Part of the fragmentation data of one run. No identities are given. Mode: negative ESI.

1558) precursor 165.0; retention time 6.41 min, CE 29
73.7=210, 74.8=251, 92.9=171, 100.9=232, 101.9=487, 103.0=158, 118.9=122, 120.9=364, 132.9=357, 135.9=251, 136.9=999, 146.8=239, 148.9=508, 165.0=269

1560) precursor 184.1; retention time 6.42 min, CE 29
88.7=831, 89.9=250, 119.6=230, 120.7=272, 123.9=310, 133.0=263, 138.8=300, 140.8=473, 144.9=180, 145.9=335, 146.9=478, 154.9=200, 165.0=973, 166.0=999

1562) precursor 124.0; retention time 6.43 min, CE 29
59.9=148, 61.7=999, 79.6=781, 91.8=142, 92.9=143, 103.7=315, 104.7=965, 105.8=167, 123.9=919

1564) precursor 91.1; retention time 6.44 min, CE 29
73.0=1, 74.9=1, 76.0=1, 89.1=7, 90.7=999

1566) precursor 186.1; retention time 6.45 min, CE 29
91.9=162, 92.7=186, 116.0=122, 122.8=123, 123.8=477, 124.7=429, 141.0=266, 145.8=192, 147.0=317, 148.0=395, 154.9=112, 166.0=265, 167.0=999, 168.0=343

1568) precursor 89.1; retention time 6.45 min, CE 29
87.7=65, 88.8=999

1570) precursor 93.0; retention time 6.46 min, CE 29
59.9=2, 72.9=8, 92.8=999

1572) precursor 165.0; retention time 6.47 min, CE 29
73.8=223, 74.9=223, 92.9=171, 100.9=237, 101.8=634, 102.9=163, 120.6=478, 132.9=380, 133.8=188, 135.9=383, 136.9=999, 147.0=233, 148.9=497, 165.0=197

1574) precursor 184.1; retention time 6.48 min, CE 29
68.9=110, 88.8=999, 90.9=98, 91.8=120, 121.0=135, 123.9=121, 138.9=151, 140.1=143, 141.0=174, 145.8=188, 146.7=188, 155.0=161, 164.8=539, 166.0=689

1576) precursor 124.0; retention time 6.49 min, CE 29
59.7=136, 61.7=999, 77.9=49, 79.5=667, 91.9=177, 92.8=132, 103.9=265, 105.0=684, 105.9=128, 123.9=979

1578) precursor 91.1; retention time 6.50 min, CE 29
58.9=1, 78.0=1, 90.8=999

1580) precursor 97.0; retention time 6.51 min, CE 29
52.6=45, 96.7=999

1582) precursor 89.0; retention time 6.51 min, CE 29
75.9=1, 88.8=999

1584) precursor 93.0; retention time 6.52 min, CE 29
71.9=1, 72.9=11, 73.9=9, 92.8=999

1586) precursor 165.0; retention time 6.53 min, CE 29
73.9=333, 74.8=230, 92.9=130, 100.8=198, 101.8=667, 102.9=162, 120.7=348, 133.0=252, 133.8=130, 135.8=225, 136.9=999, 146.9=198, 148.8=510, 164.9=261

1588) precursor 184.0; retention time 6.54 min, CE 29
68.6=191, 88.8=999, 91.7=194, 115.9=181, 120.9=264, 131.9=197, 138.9=293, 141.0=256, 144.8=208, 146.0=481, 146.8=155, 155.0=222, 164.9=667, 165.9=824

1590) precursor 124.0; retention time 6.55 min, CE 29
59.8=84, 61.8=999, 78.2=54, 79.6=850, 80.9=47, 91.8=147, 92.9=119, 104.0=289, 104.9=593, 105.8=162, 123.8=987

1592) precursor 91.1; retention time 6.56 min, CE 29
71.9=2, 76.9=1, 90.7=999

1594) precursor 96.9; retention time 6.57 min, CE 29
52.7=27, 96.7=999

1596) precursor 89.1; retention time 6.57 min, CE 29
87.9=129, 88.7=999

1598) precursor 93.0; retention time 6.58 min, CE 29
60.9=7, 73.9=10, 92.8=999

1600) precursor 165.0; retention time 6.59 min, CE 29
73.8=188, 74.7=170, 86.7=97, 92.8=100, 100.9=142, 101.9=640, 102.8=155, 121.0=361, 132.8=199, 133.9=111, 136.0=203, 136.9=999, 148.7=525, 164.9=162

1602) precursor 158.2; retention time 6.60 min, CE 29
111.9=23, 112.9=19, 114.9=12, 139.0=17, 140.9=6, 158.1=999

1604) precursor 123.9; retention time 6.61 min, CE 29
61.7=999, 79.6=770, 91.6=60, 92.7=88, 103.9=188, 104.8=356, 123.9=622

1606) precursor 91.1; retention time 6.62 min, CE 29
89.1=999

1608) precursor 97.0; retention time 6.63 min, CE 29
52.8=27, 96.7=999

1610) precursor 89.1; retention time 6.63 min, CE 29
75.9=999

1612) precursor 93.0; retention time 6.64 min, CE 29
61.9=1, 92.8=999

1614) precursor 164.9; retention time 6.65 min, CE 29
73.7=207, 74.8=149, 92.7=128, 100.9=224, 101.9=585, 103.0=143, 120.9=576, 132.9=267, 133.8=159, 135.9=311, 136.9=999, 146.9=196, 148.9=525, 164.9=247

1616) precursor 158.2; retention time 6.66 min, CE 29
96.9=15, 111.7=21, 112.9=22, 114.8=10, 139.0=20, 140.0=6, 158.1=999

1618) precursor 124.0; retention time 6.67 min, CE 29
61.7=999, 78.6=79, 79.7=748, 91.9=42, 92.7=54, 104.0=115, 104.8=125, 105.9=98, 123.8=436

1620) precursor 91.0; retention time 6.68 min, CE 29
59.9=1, 76.9=1, 90.7=999

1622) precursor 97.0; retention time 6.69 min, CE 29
52.6=25, 96.6=999

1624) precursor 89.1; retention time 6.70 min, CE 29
85.9=1, 88.7=999

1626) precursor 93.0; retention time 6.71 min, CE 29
60.0=1, 60.9=8, 61.9=1, 92.8=999

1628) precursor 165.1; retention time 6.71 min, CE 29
73.7=256, 74.8=289, 100.9=145, 101.8=882, 102.9=149, 120.8=399, 131.8=124, 132.8=233, 133.9=248, 135.9=249, 136.8=999, 147.1=246, 148.8=792, 164.8=373

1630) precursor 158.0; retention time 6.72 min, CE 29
112.0=27, 112.9=27, 114.0=6, 129.0=6, 138.9=9, 158.0=999

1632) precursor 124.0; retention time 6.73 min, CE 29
61.6=999, 79.5=912, 96.9=53, 103.8=87, 104.9=174, 105.9=55, 124.0=682

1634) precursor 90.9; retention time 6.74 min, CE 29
88.9=5, 90.8=999

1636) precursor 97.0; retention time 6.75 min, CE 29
52.7=29, 96.7=999

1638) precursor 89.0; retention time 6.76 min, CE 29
86.1=1, 88.7=999

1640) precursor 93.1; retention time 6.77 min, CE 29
60.0=4, 60.8=15, 73.9=13, 92.8=999

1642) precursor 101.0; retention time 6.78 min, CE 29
72.8=14, 73.9=3, 81.8=20, 82.7=12, 100.8=999

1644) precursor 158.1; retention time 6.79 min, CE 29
97.0=5, 112.0=14, 112.9=15, 138.9=20, 140.0=5, 158.0=999

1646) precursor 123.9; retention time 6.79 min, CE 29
59.9=56, 61.8=999, 79.6=725, 91.8=77, 103.8=53, 104.8=180, 123.8=519

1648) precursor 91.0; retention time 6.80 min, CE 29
89.9=121, 90.9=999

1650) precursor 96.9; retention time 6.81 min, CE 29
52.7=35, 96.7=999

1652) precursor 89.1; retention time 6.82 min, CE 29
71.0=1, 88.7=999

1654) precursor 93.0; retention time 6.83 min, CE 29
60.8=12, 73.9=4, 92.8=999

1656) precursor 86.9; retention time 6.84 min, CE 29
85.9=166, 86.7=999

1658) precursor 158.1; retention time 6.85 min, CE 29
111.9=34, 112.8=18, 113.9=8, 114.9=7, 139.0=15, 158.1=999

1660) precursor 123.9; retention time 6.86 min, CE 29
61.7=999, 79.6=857, 91.7=51, 104.8=119, 105.7=48, 123.8=552

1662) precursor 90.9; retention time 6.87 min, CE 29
70.9=3, 72.0=2, 90.8=999

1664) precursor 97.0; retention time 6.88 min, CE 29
52.7=37, 96.7=999

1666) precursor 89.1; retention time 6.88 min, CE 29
75.0=1, 88.8=999

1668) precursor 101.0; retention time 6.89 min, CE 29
72.8=10, 81.7=33, 100.7=999

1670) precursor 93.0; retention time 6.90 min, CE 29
60.1=4, 73.9=6, 92.7=999

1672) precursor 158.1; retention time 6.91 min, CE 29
111.8=17, 112.8=22, 114.9=5, 139.0=15, 158.1=999

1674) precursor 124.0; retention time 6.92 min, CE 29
61.7=999, 78.1=41, 79.6=696, 103.9=61, 104.9=154, 123.8=490

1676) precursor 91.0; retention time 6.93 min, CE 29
58.9=3, 72.1=1, 88.9=3, 90.7=999

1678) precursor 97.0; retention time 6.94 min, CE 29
52.6=38, 96.8=999

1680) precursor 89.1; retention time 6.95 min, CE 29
61.0=1, 88.8=999

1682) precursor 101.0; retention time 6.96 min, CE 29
81.8=22, 82.9=8, 100.8=999

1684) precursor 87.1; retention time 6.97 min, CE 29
57.9=1, 86.8=999

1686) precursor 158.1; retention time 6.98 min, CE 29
111.7=20, 112.8=23, 127.1=7, 128.9=7, 139.0=23, 158.1=999

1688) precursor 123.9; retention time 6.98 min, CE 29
61.7=999, 79.1=241, 79.8=778, 104.9=55, 123.9=814

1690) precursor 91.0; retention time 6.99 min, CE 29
90.0=139, 90.8=999

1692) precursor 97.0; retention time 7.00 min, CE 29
52.7=41, 96.8=999

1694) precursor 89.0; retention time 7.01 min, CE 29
87.8=78, 88.7=999

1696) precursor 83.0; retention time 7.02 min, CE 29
82.8=999

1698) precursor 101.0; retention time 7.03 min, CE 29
72.9=8, 73.9=1, 81.8=20, 100.7=999

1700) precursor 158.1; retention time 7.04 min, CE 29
97.0=6, 110.9=7, 111.8=18, 112.9=23, 128.9=8, 138.9=15, 140.2=6, 158.0=999

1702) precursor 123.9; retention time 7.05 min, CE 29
59.9=41, 61.7=999, 79.6=851, 104.9=134, 123.8=657

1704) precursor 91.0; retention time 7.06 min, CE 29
72.0=1, 88.9=12, 90.8=999

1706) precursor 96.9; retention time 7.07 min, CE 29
52.7=39, 96.8=999

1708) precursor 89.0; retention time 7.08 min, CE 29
88.0=127, 88.8=999

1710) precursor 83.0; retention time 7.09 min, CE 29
81.9=25, 82.8=999

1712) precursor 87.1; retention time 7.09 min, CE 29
85.9=120, 86.7=999

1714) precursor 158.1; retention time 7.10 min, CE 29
96.9=19, 111.9=22, 112.9=16, 113.9=7, 138.9=10, 140.9=6, 158.0=999

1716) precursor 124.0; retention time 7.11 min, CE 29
59.9=47, 61.7=999, 79.6=782, 103.8=53, 104.9=98, 105.9=65, 123.8=621

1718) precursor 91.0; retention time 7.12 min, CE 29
58.9=1, 90.8=999

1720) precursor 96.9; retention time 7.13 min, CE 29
52.7=25, 96.7=999

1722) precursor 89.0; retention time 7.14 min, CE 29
70.9=2, 88.8=999

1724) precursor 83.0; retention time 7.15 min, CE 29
81.9=32, 82.8=999

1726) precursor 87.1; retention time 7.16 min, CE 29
86.0=74, 86.7=999

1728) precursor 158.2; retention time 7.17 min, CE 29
96.9=11, 111.6=19, 113.0=21, 114.9=6, 139.0=14, 158.1=999

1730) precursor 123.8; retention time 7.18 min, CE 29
59.8=66, 61.7=999, 79.6=733, 105.0=185, 106.0=40, 123.8=346

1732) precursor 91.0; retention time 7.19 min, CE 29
89.7=70, 90.6=999

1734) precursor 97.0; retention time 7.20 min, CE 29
52.8=36, 96.6=999

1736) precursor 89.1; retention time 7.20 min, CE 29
59.0=2, 88.8=999

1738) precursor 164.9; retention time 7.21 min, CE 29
73.9=145, 74.9=217, 75.9=112, 101.7=520, 102.9=239, 120.9=999, 132.8=270, 133.7=115, 134.9=125, 135.9=254, 136.8=584, 147.0=175, 148.9=641, 164.8=237

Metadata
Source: Nicotiana tabacum
Sample: method: LC-MS negative ion mode, Thermo LTQ; material: leaf; strain: White Burley
Dataset: M-CMV infected Nicotiana tabacum
